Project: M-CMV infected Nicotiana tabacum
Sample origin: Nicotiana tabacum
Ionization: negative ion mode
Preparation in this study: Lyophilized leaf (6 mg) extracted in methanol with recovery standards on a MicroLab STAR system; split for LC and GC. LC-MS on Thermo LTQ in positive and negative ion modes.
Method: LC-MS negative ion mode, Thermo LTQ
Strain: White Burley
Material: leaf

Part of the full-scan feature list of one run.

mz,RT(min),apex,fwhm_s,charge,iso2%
420.6,5.52,2.4e3,13,-,-
352.5,5.52,2.4e3,4,-,-
866.7,5.52,2.3e3,4,-,-
967.0,5.52,1.8e3,3,-,-
694.8,5.52,1.7e3,8,-,-
391.3,5.52,1.5e3,5,-,-
679.6,5.52,1.3e3,3,-,-
85.0,5.52,1.2e3,2,-,-
545.6,5.52,1.2e3,4,-,-
978.5,5.52,1.2e3,4,-,-
897.0,5.52,9.7e2,4,-,-
886.6,5.52,5.1e3,3,-,-
372.4,5.52,4.2e3,4,-,-
905.6,5.52,3.5e3,5,1,-
607.0,5.52,3.1e3,5,-,-
823.6,5.52,2.6e3,12,-,-
810.6,5.52,2.6e3,8,-,-
436.5,5.52,2.0e3,3,-,-
478.6,5.52,1.5e3,6,-,-
520.6,5.52,1.5e3,3,-,-
294.4,5.52,1.4e3,9,-,-
491.4,5.53,4.4e3,3,1,-
811.7,5.53,3.8e3,5,-,-
902.6,5.53,3.6e3,2,1,-
368.6,5.53,3.6e3,7,-,-
885.7,5.53,3.2e3,14,-,-
350.5,5.53,2.4e3,4,-,-
413.2,5.53,2.3e3,10,-,-
688.6,5.53,2.2e3,10,-,-
693.0,5.53,1.8e3,3,-,-
465.6,5.53,1.8e3,5,-,-
197.2,5.53,1.7e3,6,-,-
591.6,5.53,1.5e3,3,-,-
813.6,5.53,1.4e3,2,-,-
622.7,5.53,1.4e3,3,-,-
725.6,5.54,5.5e3,2,-,-
863.5,5.54,5.2e3,9,1,-
497.5,5.54,4.7e3,4,1,-
709.4,5.54,4.6e3,5,-,-
664.8,5.54,4.3e3,9,-,-
523.5,5.54,4.2e3,4,-,-
846.9,5.54,3.8e3,5,-,-
710.5,5.54,3.7e3,2,-,-
849.7,5.54,3.6e3,2,1,-
537.5,5.54,3.3e3,7,-,-
734.7,5.54,3.1e3,7,-,-
971.9,5.54,2.1e3,4,-,-
567.8,5.54,1.4e3,2,-,-
956.8,5.54,3.7e3,3,-,-
597.5,5.54,3.5e3,5,-,-
251.2,5.54,1.2e3,6,-,-
587.4,5.55,5.4e3,2,-,-
601.3,5.55,4.5e3,2,1,-
812.6,5.55,3.7e3,3,-,-
931.4,5.55,2.9e3,2,-,-
878.7,5.55,2.0e3,2,-,-
425.5,5.56,5.2e3,2,-,-
687.6,5.56,4.1e3,6,-,-
933.1,5.56,3.2e3,3,-,-
803.7,5.56,2.8e3,5,-,-
969.4,5.56,2.7e3,3,-,-
814.6,5.56,2.6e3,4,-,-
997.6,5.56,1.2e3,4,-,-
356.8,5.56,3.2e3,7,-,-
985.6,5.56,1.8e3,7,-,-
864.9,5.56,1.6e3,7,-,-
181.1,5.56,1.6e3,6,-,-
106.8,5.57,4.8e3,8,-,-
411.6,5.57,4.6e3,7,-,-
639.5,5.57,3.2e3,5,-,-
469.5,5.57,3.1e3,1,-,-
651.2,5.57,2.8e3,2,-,-
610.8,5.57,1.6e3,4,-,-
802.8,5.57,1.3e3,8,-,-
416.3,5.57,1.1e3,4,-,-
352.6,5.58,5.2e3,2,-,-
633.7,5.58,4.0e3,10,-,-
757.7,5.58,3.9e3,2,1,-
449.5,5.58,3.5e3,2,-,-
846.6,5.58,2.6e3,4,-,-
392.7,5.58,1.9e3,4,-,-
894.8,5.58,1.4e3,3,-,-
451.6,5.58,1.3e3,3,-,-
321.4,5.58,5.5e3,2,-,-
406.6,5.58,4.3e3,8,-,-
439.4,5.58,3.0e3,4,-,-
871.8,5.58,2.6e3,4,-,-
370.6,5.58,2.5e3,5,-,-
983.3,5.58,2.1e3,7,-,-
899.6,5.58,2.1e3,7,-,-
675.8,5.58,2.0e3,3,-,-
670.7,5.58,1.7e3,4,-,-
605.7,5.58,1.5e3,5,-,-
228.3,5.58,1.0e3,3,-,-
895.3,5.58,9.8e2,5,-,-
941.7,5.59,5.5e3,3,-,-
877.8,5.59,4.6e3,2,-,-
627.3,5.59,4.4e3,2,-,-
613.4,5.59,4.3e3,2,-,-
557.6,5.59,2.6e3,3,-,-
506.6,5.59,2.3e3,7,-,-
949.2,5.59,1.9e3,5,-,-
453.6,5.59,1.2e3,6,-,-
869.7,5.60,3.5e3,11,1,-
825.7,5.60,2.5e3,5,-,-
640.7,5.60,1.8e3,4,-,-
964.5,5.60,1.7e3,4,-,-
949.5,5.60,1.7e3,4,-,-
626.6,5.60,1.6e3,4,-,-
520.6,5.60,1.5e3,3,-,-
989.1,5.60,1.2e3,5,-,-
457.2,5.61,3.8e3,3,-,-
848.5,5.61,3.4e3,7,-,-
963.0,5.61,2.2e3,5,-,-
730.9,5.61,2.2e3,17,-,-
394.5,5.61,1.7e3,5,-,-
693.7,5.61,1.7e3,3,-,-
465.5,5.61,1.3e3,3,-,-
681.6,5.62,4.5e3,5,1,-
826.7,5.62,2.5e3,4,-,-
604.7,5.62,2.0e3,6,-,-
902.5,5.62,2.0e3,4,1,-
983.9,5.62,1.9e3,3,-,-
594.5,5.62,1.7e3,2,-,-
554.6,5.62,1.7e3,5,-,-
904.6,5.62,1.5e3,5,-,-
564.8,5.62,1.2e3,3,-,-
928.8,5.62,1.2e3,4,-,-
858.4,5.63,5.4e3,5,1,-
395.4,5.63,5.3e3,9,-,-
300.5,5.63,4.8e3,3,-,-
796.7,5.63,4.2e3,17,-,-
795.2,5.63,3.8e3,5,-,-
967.6,5.63,3.2e3,3,-,-
850.6,5.63,1.5e3,8,-,-
443.5,5.63,3.7e3,5,-,-
733.8,5.63,3.0e3,7,-,-
780.6,5.63,2.5e3,12,-,-
957.7,5.63,2.3e3,3,-,-
771.6,5.63,2.1e3,4,-,-
507.3,5.63,1.8e3,3,-,-
668.0,5.63,1.8e3,2,-,-
516.6,5.63,1.7e3,3,-,-
169.1,5.63,1.3e3,6,-,-
379.3,5.64,3.2e3,4,-,-
693.1,5.64,2.7e3,3,-,-
539.7,5.64,2.4e3,2,-,-
421.5,5.64,1.7e3,9,-,-
900.8,5.64,1.3e3,4,-,-
942.5,5.65,4.4e3,11,-,-
836.8,5.65,2.5e3,7,-,-
144.2,5.65,2.1e3,8,-,-
852.8,5.65,2.0e3,4,-,-
141.1,5.65,1.5e3,5,-,-
909.7,5.65,4.8e3,2,-,-
263.4,5.65,4.2e3,3,-,-
410.8,5.65,4.2e3,6,-,-
434.6,5.65,2.2e3,4,-,-
769.4,5.65,2.0e3,4,-,-
422.7,5.65,1.6e3,4,-,-
951.6,5.66,2.6e3,4,-,-
705.7,5.66,2.4e3,8,-,-
541.6,5.66,2.3e3,4,-,-
960.5,5.66,1.6e3,3,-,-
972.2,5.66,1.1e3,3,-,-
922.6,5.67,5.2e3,4,-,-
553.6,5.67,5.0e3,3,1,-
738.7,5.67,4.4e3,5,1,-
389.2,5.67,3.5e3,9,-,-
497.6,5.67,3.3e3,2,-,-
291.4,5.67,2.9e3,3,-,-
651.6,5.67,2.6e3,5,-,-
839.8,5.67,2.6e3,4,-,-
369.5,5.67,1.5e3,3,-,-
130.1,5.67,1.3e3,7,-,-
494.6,5.67,9.5e2,4,-,-
635.0,5.68,4.6e3,5,-,-
654.7,5.68,3.5e3,5,-,-
543.6,5.68,3.1e3,4,-,-
688.8,5.68,2.5e3,3,-,-
891.4,5.68,2.4e3,11,-,-
803.8,5.68,2.2e3,3,-,-
912.4,5.68,2.2e3,4,-,-
901.5,5.68,1.8e3,3,-,-
984.9,5.68,1.7e3,6,-,-
226.3,5.68,1.6e3,3,-,-
867.0,5.68,1.5e3,9,-,-
181.2,5.68,1.2e3,4,-,-
931.9,5.68,1.2e3,5,-,-
298.5,5.68,1.1e3,5,-,-
613.6,5.68,4.1e3,3,-,-
134.3,5.68,3.6e3,2,-,-
818.0,5.68,2.8e3,6,-,-
921.4,5.68,2.7e3,9,-,-
355.3,5.68,2.5e3,3,-,-
431.3,5.68,2.4e3,6,-,-
223.2,5.68,2.0e3,8,-,-
851.8,5.68,1.9e3,8,-,-
934.7,5.68,1.8e3,5,-,-
981.7,5.68,1.5e3,7,-,-
